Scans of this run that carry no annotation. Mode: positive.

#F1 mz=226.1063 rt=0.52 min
79.0173/4; 84.0775/5; 101.0576/15; 108.0413/14; 118.9426/6; 126.0518/22; 141.9581/6; 147.1093/4; 154.9854/4; 161.0267/8; 161.9677/4; 163.0296/5; 165.0773/5; 170.9320/4; 179.0637/9; 180.0934/3; 180.1145/4; 180.9501/3; 181.0980/9; 184.9705/3; 191.0825/3; 204.9654/3; 207.0645/6; 208.1181/7; 209.0881/5; 215.0218/5; 226.1041/100

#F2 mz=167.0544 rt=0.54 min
84.9562/21; 85.9604/4; 89.0585/16; 102.9683/6; 120.9784/7; 124.0485/20; 125.9827/27; 126.0168/4; 133.0879/3; 134.0597/4; 142.9609/7; 142.9995/4; 143.9865/4; 151.0939/28; 162.0038/19; 167.0544/100

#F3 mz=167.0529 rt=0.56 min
80.9419/5; 84.9575/40; 89.0570/7; 108.0783/4; 112.1070/6; 123.0651/5; 124.0545/13; 125.9845/31; 142.9522/6; 143.9945/16; 148.0523/5; 149.0185/5; 149.0660/4; 151.0938/33; 162.0043/4; 164.0107/7; 167.0558/100

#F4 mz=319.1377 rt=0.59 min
107.0721/7; 127.1107/6; 145.0474/10; 157.0480/8; 175.0221/6; 180.0983/7; 185.0602/14; 186.0886/7; 187.0133/10; 195.0515/8; 196.9795/6; 200.8654/8; 201.0711/12; 206.0859/10; 209.0676/6; 209.1229/10; 218.9918/9; 223.7568/9; 226.0542/6; 228.1282/7; 245.0386/7; 246.0168/9; 257.0397/8; 259.9832/7; 261.0657/6; 271.0687/10; 273.1367/7; 279.0603/11; 279.2220/5; 289.0720/10; 296.9545/10; 302.0964/6; 304.1314/7; 305.1217/6; 307.0659/11; 319.1361/100

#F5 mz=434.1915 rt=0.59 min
140.0649/27; 146.0589/7; 151.0850/11; 169.0910/10; 170.0996/10; 172.1462/7; 197.1041/16; 200.0684/6; 201.0705/12; 202.0323/6; 208.0769/8; 210.0683/10; 219.0769/8; 229.0840/8; 252.1060/6; 254.1057/7; 267.0740/11; 268.0549/6; 272.1395/7; 274.1388/9; 291.0407/8; 291.1889/9; 296.1480/7; 312.2171/10; 315.9305/11; 323.1641/11; 349.1288/10; 363.0666/13; 364.0247/11; 372.0030/12; 373.8104/10; 378.1106/7; 393.1650/10; 403.0190/8; 421.9261/9; 434.1880/100

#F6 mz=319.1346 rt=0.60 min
83.0481/13; 87.0386/10; 96.0350/10; 126.0514/6; 140.0613/8; 144.0977/7; 147.0770/7; 157.0513/7; 165.0230/8; 176.9292/7; 176.9798/8; 192.0541/9; 194.9846/7; 200.9474/5; 201.2146/6; 209.0648/10; 214.1064/6; 215.1307/8; 216.9280/7; 227.0072/10; 248.0211/6; 248.9857/7; 250.9379/7; 253.1588/6; 260.9019/7; 273.0927/8; 274.1305/6; 276.1609/6; 279.2295/6; 301.1063/11; 302.1706/8; 303.0387/8; 303.0982/8; 313.0484/8; 317.1975/7; 319.1349/100

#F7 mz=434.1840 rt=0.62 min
127.0842/10; 140.0645/9; 155.1162/5; 168.0655/10; 169.0942/19; 201.0686/9; 213.1928/9; 217.0958/5; 226.9392/10; 229.0848/9; 232.1274/6; 235.0601/6; 244.0955/5; 259.0591/7; 291.1764/5; 292.0876/6; 299.8088/6; 300.0691/7; 306.1277/6; 307.1475/6; 311.2004/8; 320.1523/6; 323.1524/6; 329.1139/5; 341.0731/6; 373.1849/6; 377.2151/8; 380.1852/9; 392.1810/7; 404.1621/7; 409.0718/6; 415.0427/7; 415.1390/7; 416.1786/11; 429.0615/6; 434.1852/100

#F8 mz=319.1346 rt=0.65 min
86.0947/5; 119.0902/5; 140.0669/3; 155.0546/4; 160.0579/4; 166.0826/3; 171.1073/5; 172.9934/3; 179.0787/4; 185.1268/4; 210.9653/4; 212.0986/4; 216.8863/2; 219.0984/4; 228.0293/4; 236.9013/2; 237.0067/3; 246.0321/3; 259.1732/3; 260.1370/3; 262.0535/3; 263.9724/5; 264.0860/3; 274.0566/3; 275.0605/5; 283.0536/6; 289.0097/3; 295.8914/5; 299.0029/3; 301.1106/4; 311.0079/4; 317.0288/3; 317.1050/5; 317.1453/3; 319.1343/100

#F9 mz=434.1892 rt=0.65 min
83.0989/6; 120.0786/14; 127.0845/9; 140.0667/11; 145.0486/5; 169.0948/25; 170.0997/4; 184.0303/5; 194.1013/6; 195.0812/6; 201.0703/9; 202.0263/5; 223.9156/4; 235.0459/4; 240.1586/5; 252.1000/6; 257.1981/9; 261.9067/6; 269.0456/5; 289.1742/6; 301.0664/4; 302.9671/5; 305.0841/4; 329.8261/5; 334.1495/4; 355.2253/4; 369.2259/4; 384.9671/6; 387.0727/5; 392.1922/6; 393.1725/5; 404.1754/4; 416.1562/8; 418.1892/4; 431.1914/5; 434.1903/100

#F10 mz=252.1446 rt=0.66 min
93.0520/9; 104.1053/6; 108.0814/7; 113.9583/7; 121.0474/10; 123.1143/5; 124.0734/11; 131.0686/5; 135.0646/5; 145.0629/6; 150.0758/42; 151.0755/14; 154.0820/8; 155.0656/8; 182.0531/4; 189.0550/8; 195.0950/6; 196.0774/6; 205.0983/6; 218.0805/4; 232.0445/6; 232.2566/5; 246.0276/8; 252.1431/100

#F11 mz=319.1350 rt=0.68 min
124.0349/3; 126.0020/3; 143.0684/2; 162.0889/3; 167.0353/2; 172.0227/4; 172.0673/4; 182.0500/3; 186.0765/3; 194.0979/2; 195.0077/2; 200.0252/3; 203.0467/3; 206.1138/3; 227.0189/3; 231.0772/4; 240.1213/3; 241.0117/4; 245.0832/3; 246.0866/2; 255.0438/2; 273.8766/2; 274.9846/5; 275.0421/4; 276.1130/4; 285.0705/3; 296.0485/2; 301.1236/2; 301.1705/2; 302.0768/2; 303.1244/2; 314.0695/3; 317.1544/4; 317.1782/3; 319.1343/100

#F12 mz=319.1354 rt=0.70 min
127.0347/2; 129.0491/3; 142.0873/2; 160.0901/2; 176.0985/2; 182.9678/4; 183.0323/3; 194.0415/2; 203.0562/2; 208.9341/3; 220.9749/3; 229.9919/3; 235.0648/2; 249.1033/2; 258.1061/3; 264.0571/2; 271.0674/2; 289.1164/3; 292.0506/2; 295.0529/2; 295.8737/2; 317.0373/4; 317.0835/2; 317.1611/3; 319.1357/100

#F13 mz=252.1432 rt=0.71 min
85.0618/1; 104.9080/1; 106.0751/3; 134.9619/2; 135.0580/3; 135.0975/1; 144.0997/1; 147.0390/2; 150.0741/40; 151.0808/1; 152.0551/2; 156.8837/1; 158.0744/1; 162.0768/2; 165.0740/1; 166.9995/1; 181.0959/1; 187.0444/2; 200.0913/2; 204.8793/2; 205.0318/1; 205.0974/1; 207.0178/1; 207.1706/1; 216.1380/2; 220.8864/1; 226.0684/1; 227.9639/1; 228.8974/1; 229.0658/2; 234.1328/2; 235.1235/2; 241.0411/1; 241.0634/1; 242.0482/1; 252.1431/100

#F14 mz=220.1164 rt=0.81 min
85.0617/7; 90.0517/20; 98.0222/7; 103.0341/7; 103.0712/7; 116.0295/18; 124.0748/4; 131.0643/5; 132.0951/6; 147.0412/9; 149.0291/5; 160.1157/6; 162.0419/4; 164.0328/6; 166.0863/4; 170.0888/3; 173.1268/13; 175.0023/8; 184.0955/16; 191.0600/6; 202.1073/24; 203.0124/5; 205.1999/6; 206.1874/9; 208.1007/4; 218.0818/10; 220.1158/100

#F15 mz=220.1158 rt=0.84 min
90.0536/32; 113.0593/5; 114.1261/3; 116.0316/8; 119.0507/2; 124.0751/2; 132.0976/3; 137.0576/3; 143.8139/2; 149.1310/3; 151.0716/4; 154.1009/3; 160.0950/3; 163.0948/4; 169.9839/3; 173.0402/3; 173.0897/4; 173.1218/2; 184.0962/15; 191.0347/3; 193.0219/2; 202.0446/2; 202.1085/26; 204.0718/2; 214.9322/2; 217.0668/4; 218.0446/3; 218.1003/5; 220.1159/100

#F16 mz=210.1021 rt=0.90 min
87.0415/49; 88.0458/8; 89.0563/32; 101.0524/5; 103.0371/100; 103.0729/23; 105.0439/5; 107.0673/10; 124.9896/5; 131.0681/5; 148.0346/7; 151.0942/6; 155.0446/7; 157.0391/6; 163.0587/5; 163.0951/76; 163.9844/4; 164.0661/4; 164.0980/11; 165.0647/10; 175.1162/4; 179.0937/4; 181.0530/7; 183.0258/4; 186.0685/5; 191.0889/6; 191.8330/3; 195.1152/24

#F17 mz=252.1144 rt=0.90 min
85.0548/2; 101.0577/7; 117.0686/2; 133.0523/3; 134.0139/3; 135.0494/4; 149.0440/2; 150.0389/2; 150.0757/100; 151.0471/2; 151.0763/10; 152.0679/11; 161.1080/3; 162.0730/5; 164.0216/5; 164.0920/2; 187.1039/3; 188.0927/5; 196.0475/4; 205.1321/2; 210.0705/3; 230.1307/3; 233.0679/3; 234.1294/8; 247.0162/4

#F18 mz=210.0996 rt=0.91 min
77.0567/17; 84.9601/2; 86.0959/2; 87.0418/28; 88.0456/3; 89.0384/3; 89.0572/27; 90.0608/2; 103.0367/45; 103.0723/8; 107.0654/3; 110.0425/2; 110.0656/2; 119.0696/3; 121.0489/8; 131.0596/3; 132.0697/3; 133.0877/10; 145.0292/3; 147.0620/11; 151.0950/4; 161.9934/2; 163.0945/100; 164.0672/2; 164.0970/14; 175.0805/3; 187.0030/3; 187.0266/2; 191.0892/20; 192.0918/4; 195.1188/14

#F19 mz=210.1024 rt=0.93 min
77.0560/11; 87.0412/24; 89.0576/20; 103.0370/79; 103.0725/12; 104.0426/4; 107.0688/3; 109.1009/2; 111.0610/2; 124.0751/2; 125.0908/3; 131.0650/4; 133.0786/4; 144.0341/3; 147.0623/4; 151.0913/2; 163.0947/100; 164.0975/7; 173.9300/2; 186.9653/3; 190.9472/2; 191.0881/14; 192.0496/3; 193.0759/2; 195.1198/13; 210.1045/8

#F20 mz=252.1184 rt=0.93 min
101.0524/23; 106.0634/9; 138.0453/7; 149.0618/9; 149.1005/11; 150.0743/100; 151.0805/8; 152.0658/38; 153.0738/13; 154.9825/9; 162.0751/9; 178.0386/6; 182.0466/15; 185.9468/10; 200.9872/13; 201.0412/11; 204.1013/13; 205.0880/17; 206.1259/16; 207.0784/10; 207.7554/11; 208.0625/8; 211.0646/11; 233.0594/9; 233.1587/8; 235.1401/9

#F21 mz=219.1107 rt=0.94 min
90.0554/9; 94.0515/5; 114.9780/4; 116.0303/4; 125.9805/4; 144.0607/5; 151.9900/6; 161.1082/6; 169.9466/7; 174.0600/5; 174.0996/6; 176.0688/3; 178.9685/4; 194.9290/5; 196.9258/8; 201.1234/6; 202.1064/13; 203.9320/7; 210.8995/6; 214.9510/6; 217.1033/100

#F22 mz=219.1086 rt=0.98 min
90.0537/5; 98.0164/6; 124.0752/7; 126.9695/8; 136.0592/9; 156.9729/5; 174.1094/6; 178.0992/6; 192.0251/8; 195.0204/6; 200.0898/7; 200.9865/7; 202.0992/7; 211.0486/7; 212.9586/7; 217.0528/11; 217.1006/50; 219.1096/100

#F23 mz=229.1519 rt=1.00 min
100.9904/18; 134.0947/18; 165.0898/20; 181.9442/20; 182.0993/14; 184.1296/27; 186.9557/17; 186.9771/13; 193.1606/18; 204.9653/38; 210.1110/32; 219.0126/21; 229.1529/100

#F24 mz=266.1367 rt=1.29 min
112.0589/8; 129.0517/7; 130.9984/5; 135.9224/7; 136.0573/7; 140.0909/7; 159.0054/5; 166.0845/40; 176.0330/5; 183.9106/9; 187.0707/7; 207.0112/5; 207.1064/5; 211.0219/6; 235.0672/9; 244.0159/5; 247.0104/9; 249.1195/6; 256.9388/5; 266.1372/100

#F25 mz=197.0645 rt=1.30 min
122.0684/9; 137.1111/7; 140.0435/33; 151.0853/6; 153.0969/12; 154.9143/8; 158.0032/6; 173.0637/5; 174.9795/9; 182.0410/6; 184.0550/13; 187.1098/8; 192.8907/5; 194.0979/6; 197.0652/100

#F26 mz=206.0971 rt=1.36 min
114.9675/4; 115.0562/5; 117.0697/4; 118.0650/3; 118.9406/3; 130.0636/9; 132.0773/3; 144.0804/13; 146.0579/23; 159.0935/3; 159.9657/5; 160.0815/3; 163.9235/5; 171.0611/5; 188.0681/100; 189.0708/5

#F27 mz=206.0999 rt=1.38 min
85.0870/3; 98.9839/4; 109.0512/3; 115.0534/6; 118.0624/14; 132.0772/5; 133.0833/5; 144.0777/5; 146.0567/24; 147.0479/4; 148.0735/3; 158.9747/2; 159.0667/2; 159.0945/17; 159.1459/2; 170.0574/16; 188.0672/100; 189.0708/16; 206.1019/5

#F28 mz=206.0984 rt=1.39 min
117.0548/2; 118.0637/8; 129.0167/3; 130.0636/4; 132.0805/7; 142.0662/3; 143.0694/5; 144.0793/13; 145.0797/4; 146.0591/43; 156.0562/2; 159.0867/4; 170.0593/4; 188.0693/100; 189.0731/16; 190.0727/2; 190.9464/2

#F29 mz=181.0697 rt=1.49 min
84.9594/4; 105.0654/8; 115.9815/11; 120.9775/6; 121.0628/5; 123.9725/6; 124.0522/6; 140.0617/7; 140.9967/6; 142.0640/8; 152.9502/9; 157.9745/12; 158.9678/6; 159.0057/5; 159.9646/9; 165.9725/4; 168.0418/6; 177.9760/5; 181.0705/100

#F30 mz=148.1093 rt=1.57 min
79.0132/10; 84.9581/18; 97.0040/7; 115.0503/11; 116.0549/6; 118.0662/13; 118.9392/10; 131.9919/6; 133.0869/14; 134.0364/10; 137.9531/6; 148.1098/100

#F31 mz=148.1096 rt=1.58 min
124.0214/4; 124.9954/8; 125.0146/5; 133.0854/10; 134.0906/7; 142.9971/11; 145.0536/7; 148.1099/100

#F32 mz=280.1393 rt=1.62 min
136.0615/95; 137.0614/11; 161.0706/6; 163.1316/6; 165.0687/6; 174.0530/8; 176.0239/13; 191.0263/7; 202.1026/13; 203.0193/7; 215.1316/6; 218.8811/6; 221.0787/5; 236.1114/5; 238.1159/10; 239.1343/6; 246.9195/5; 255.0054/5; 261.1185/6; 263.0661/6; 276.0494/7; 280.1390/100

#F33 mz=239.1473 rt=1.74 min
87.0392/2; 89.0574/85; 89.0996/3; 90.0583/3; 107.0677/2; 110.0962/2; 117.9934/2; 133.0834/100; 134.0860/4; 137.0603/3; 143.0378/3; 151.0965/7; 159.0826/2; 163.1172/2; 166.0737/3; 176.9113/2; 177.1094/15; 179.9017/2; 195.1294/3; 203.0780/2; 221.0808/2; 221.1369/2; 239.1457/84

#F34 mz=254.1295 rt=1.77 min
87.0407/12; 89.0578/59; 90.0635/4; 103.0364/58; 103.0712/3; 104.0411/3; 107.0673/3; 119.0672/4; 121.0829/17; 131.0673/22; 133.0830/49; 134.0877/5; 147.0617/8; 151.0944/11; 163.0935/5; 165.0742/2; 177.1096/10; 191.0880/3; 195.1203/2; 207.1197/30; 208.1238/3; 235.1125/7; 236.1207/2; 237.0837/2; 239.1470/100

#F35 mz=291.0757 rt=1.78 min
138.0444/8; 146.0739/7; 152.0983/9; 165.0530/5; 175.1010/7; 176.0699/5; 177.0287/6; 181.0352/6; 189.0317/5; 190.0759/6; 195.0508/4; 199.1026/5; 215.8507/8; 221.0665/14; 231.0834/10; 232.0041/6; 233.0705/7; 236.0294/8; 239.0792/6; 243.9775/4; 245.0816/4; 249.0357/4; 250.0414/5; 250.1179/7; 250.9472/6; 251.0712/5; 258.0535/8; 265.0825/8; 266.0974/7; 273.0959/4; 275.1172/8; 276.1097/7; 287.0010/4; 289.0896/100; 289.1785/6; 291.0793/74

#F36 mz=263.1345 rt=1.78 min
261.0748/2; 261.1283/100; 263.1333/33

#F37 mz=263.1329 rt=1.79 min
261.1296/100; 263.1340/25

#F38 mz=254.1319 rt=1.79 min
87.0427/6; 89.0581/79; 90.0595/3; 103.0363/61; 103.0715/4; 119.0690/3; 121.0833/10; 131.0682/16; 133.0839/59; 134.0884/4; 147.0643/7; 151.0937/11; 152.0455/3; 163.0937/6; 175.0934/3; 177.1096/10; 191.1017/2; 195.1196/6; 207.1214/42; 213.9191/3; 235.1156/14; 239.1465/100; 254.1303/3

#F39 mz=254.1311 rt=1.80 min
87.0420/14; 89.0574/58; 103.0365/55; 103.0715/3; 119.0689/3; 121.0834/23; 131.0680/16; 133.0835/48; 147.0642/8; 151.0949/7; 177.1119/8; 178.1126/3; 207.1220/33; 208.1240/6; 235.1129/6; 239.1478/100

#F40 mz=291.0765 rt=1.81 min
82.9432/7; 84.9572/7; 96.0415/5; 124.0838/6; 129.1003/9; 130.0791/6; 136.0741/9; 145.0469/10; 151.0274/9; 156.1010/10; 158.9270/10; 160.0715/6; 169.0375/7; 177.0371/10; 180.1021/6; 190.1026/10; 201.1136/8; 205.0122/6; 207.0511/15; 218.0876/9; 221.0669/5; 222.0745/8; 227.1991/7; 227.9015/8; 231.0595/6; 239.0318/6; 243.0570/6; 251.0786/7; 256.1334/7; 263.0670/11; 265.0863/15; 271.0798/6; 271.9179/10; 275.1104/6; 289.0896/100; 291.0789/71

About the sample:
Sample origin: Homo sapiens
Mass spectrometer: maXis impact HD
Extract: 90% ethanol-water
Material: stool (fecal swab)
Method: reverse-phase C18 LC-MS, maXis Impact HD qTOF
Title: American Gut Phase 1 - Metabolomics
Keywords: human, stool, fecal, metabolome
